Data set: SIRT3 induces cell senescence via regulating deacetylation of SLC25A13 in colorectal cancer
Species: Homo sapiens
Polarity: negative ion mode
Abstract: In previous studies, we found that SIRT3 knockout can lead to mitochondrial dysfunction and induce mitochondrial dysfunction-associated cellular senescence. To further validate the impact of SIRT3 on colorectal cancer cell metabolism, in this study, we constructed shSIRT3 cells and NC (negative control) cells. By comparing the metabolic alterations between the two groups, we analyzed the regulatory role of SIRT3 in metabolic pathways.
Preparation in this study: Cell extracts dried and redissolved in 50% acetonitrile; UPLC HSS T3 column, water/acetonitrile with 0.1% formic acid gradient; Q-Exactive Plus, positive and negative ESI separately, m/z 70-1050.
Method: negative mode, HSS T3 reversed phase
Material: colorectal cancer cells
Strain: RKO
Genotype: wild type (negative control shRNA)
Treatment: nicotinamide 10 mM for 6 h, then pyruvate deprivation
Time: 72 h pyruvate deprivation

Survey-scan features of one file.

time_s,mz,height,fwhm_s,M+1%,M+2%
51,524.6604,7.6e5,4,-,-
51,424.7174,7.6e5,4,-,-
51,528.7011,6.6e5,8,-,-
51,94.8932,4.6e5,3,-,-
52,506.6724,2.1e6,5,-,-
52,506.6243,2.0e6,3,-,-
52,460.6462,1.9e6,4,-,-
52,400.6904,1.8e6,4,-,-
52,402.6878,1.8e6,5,-,-
52,92.9237,1.7e6,8,-,-
52,458.6491,1.5e6,4,-,-
52,498.6364,1.4e6,3,-,-
52,274.7909,1.3e6,5,-,-
52,520.6016,1.3e6,4,-,-
52,406.7290,1.1e6,8,-,-
52,332.7494,1.1e6,4,-,-
52,390.7079,1.1e6,3,-,-
52,209.0796,1.0e6,3,-,-
52,544.6254,1.0e6,4,-,-
52,166.8588,9.9e5,7,-,-
52,119.9451,9.6e5,5,-,-
52,168.8558,9.5e5,8,-,-
52,444.7195,9.3e5,5,-,-
52,346.7263,8.3e5,4,-,-
52,404.6847,7.1e5,3,-,-
52,498.6760,7.0e5,4,-,-
52,393.9066,6.7e5,3,-,-
53,407.9879,1.8e6,3,-,-
53,346.7736,1.8e6,11,-,-
53,448.7145,1.7e6,5,-,-
53,467.9432,1.6e6,3,-,-
53,233.9668,1.6e6,4,-,-
53,409.9848,1.6e6,3,-,-
53,255.9279,1.6e6,8,-,-
53,344.7765,1.4e6,7,-,-
53,189.9872,1.3e6,5,-,-
53,348.7710,1.3e6,6,-,-
53,235.9638,1.2e6,4,-,-
53,402.7347,1.2e6,6,-,-
53,529.9428,1.0e6,3,-,-
53,315.8833,8.7e5,6,-,-
53,462.6905,8.6e5,6,-,-
53,183.9613,8.4e5,6,-,-
53,313.8865,8.1e5,3,-,-
53,329.9644,6.8e5,3,-,-
53,274.0031,6.4e5,6,-,-
53,474.7369,5.7e5,6,-,-
53,112.8941,4.9e5,6,-,-
53,211.9694,4.8e5,3,-,-
54,272.0060,2.0e6,6,-,-
54,277.0497,1.9e6,3,-,-
54,174.0440,1.9e6,3,-,-
54,189.0500,1.6e6,3,-,-
54,469.9876,1.6e6,4,-,-
54,256.0478,1.6e6,6,-,-
54,317.9278,1.6e6,6,-,-
54,352.0267,1.5e6,3,-,-
54,286.8182,1.4e6,10,-,-
54,508.7164,1.4e6,7,-,-
54,403.9023,1.4e6,3,-,-
54,470.7430,1.3e6,7,-,-
54,298.1130,1.2e6,3,-,-
54,261.9619,1.2e6,3,-,-
54,199.9659,1.1e6,8,-,-
54,206.0655,9.3e5,3,-,-
54,220.0310,9.0e5,5,-,-
54,527.9461,8.9e5,4,-,-
54,375.8862,8.9e5,4,-,-
54,154.0258,8.5e5,3,-,-
54,510.7133,8.3e5,6,-,-
54,506.7190,7.7e5,6,-,-
54,461.8611,7.6e5,3,-,-
54,136.8898,7.5e5,14,-,-
54,263.9590,7.5e5,3,-,-
54,237.9874,7.1e5,5,-,-
54,323.9622,7.0e5,3,-,-
54,216.0265,6.9e5,3,-,-
54,417.9614,5.0e5,4,-,-
54,272.0532,4.6e5,8,-,-
54,259.9694,1.9e6,5,-,-
54,244.0214,1.9e6,4,-,-
54,412.0293,1.8e6,4,-,-
54,287.9855,1.8e6,3,-,-
54,288.8153,1.7e6,10,-,-
54,358.0064,1.6e6,5,-,-
54,252.8563,1.4e6,8,-,-
54,290.8598,1.3e6,4,-,-
54,243.9649,1.2e6,5,-,-
54,334.0061,1.1e6,4,-,-
54,385.9620,1.1e6,4,-,-
54,410.8182,1.0e6,4,-,-
54,96.9709,9.9e5,4,-,-
54,228.8594,9.4e5,11,-,-
54,406.7765,9.4e5,5,-,-
54,238.0084,9.3e5,4,-,-
54,280.0343,8.7e5,5,-,-
54,363.9802,8.2e5,3,-,-
54,251.9877,7.9e5,4,-,-
54,277.0317,7.8e5,4,-,-
54,531.9876,6.6e5,4,-,-
